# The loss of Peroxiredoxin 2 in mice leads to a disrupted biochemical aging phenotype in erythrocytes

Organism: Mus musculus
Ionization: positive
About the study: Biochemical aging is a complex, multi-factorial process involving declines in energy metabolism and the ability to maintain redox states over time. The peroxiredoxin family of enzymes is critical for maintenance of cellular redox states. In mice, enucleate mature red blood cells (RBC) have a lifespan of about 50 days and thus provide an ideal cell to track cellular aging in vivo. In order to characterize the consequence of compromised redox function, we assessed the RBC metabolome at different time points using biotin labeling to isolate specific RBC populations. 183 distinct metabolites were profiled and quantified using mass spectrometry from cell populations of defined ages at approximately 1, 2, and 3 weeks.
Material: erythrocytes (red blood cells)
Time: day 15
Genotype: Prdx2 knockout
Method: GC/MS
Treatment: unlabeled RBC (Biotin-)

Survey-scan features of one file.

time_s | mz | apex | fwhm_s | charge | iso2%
528 | 216.3 | 1.3e5 | 1 | - | -
528 | 69.1 | 1.2e5 | 2 | - | -
528 | 204.2 | 1.2e5 | 1 | - | -
528 | 71.1 | 1.2e5 | 1 | - | -
528 | 206.1 | 9.1e4 | 1 | - | -
528 | 243.0 | 6.7e4 | 1 | - | -
528 | 162.0 | 6.6e4 | 1 | - | -
528 | 115.2 | 1.6e5 | 1 | - | -
529 | 96.2 | 6.6e4 | 3 | - | -
529 | 157.2 | 1.2e5 | 1 | - | -
529 | 72.1 | 2.8e5 | 2 | - | -
529 | 100.2 | 2.6e5 | 1 | - | -
529 | 133.0 | 2.4e5 | 1 | - | -
529 | 84.2 | 2.2e5 | 1 | - | -
529 | 148.1 | 2.1e5 | 2 | - | -
529 | 149.1 | 1.9e5 | 1 | 1 | 27
529 | 129.1 | 1.9e5 | 1 | - | -
529 | 218.2 | 1.8e5 | 1 | - | -
529 | 146.1 | 1.6e5 | 1 | - | -
529 | 56.1 | 1.4e5 | 1 | - | -
529 | 131.2 | 1.3e5 | 1 | - | -
529 | 348.3 | 1.3e5 | 1 | - | -
529 | 114.1 | 1.1e5 | 1 | - | -
529 | 158.0 | 1.0e5 | 1 | - | -
529 | 130.2 | 8.2e4 | 1 | - | -
529 | 115.2 | 7.4e4 | 1 | - | -
529 | 155.3 | 7.4e4 | 1 | - | -
529 | 58.0 | 6.6e4 | 1 | - | -
529 | 274.2 | 6.2e4 | 1 | - | -
530 | 59.1 | 1.3e5 | 2 | - | -
530 | 219.2 | 8.9e4 | 1 | - | -
530 | 267.0 | 7.2e4 | 2 | - | -
530 | 55.1 | 6.6e4 | 1 | - | -
530 | 132.1 | 6.4e4 | 2 | - | -
530 | 245.6 | 1.9e5 | 1 | - | -
530 | 127.4 | 1.4e5 | 1 | - | -
530 | 221.3 | 1.1e5 | 1 | - | -
530 | 76.1 | 7.8e4 | 2 | - | -
531 | 209.2 | 6.7e4 | 4 | - | -
531 | 257.0 | 7.7e4 | 1 | - | -
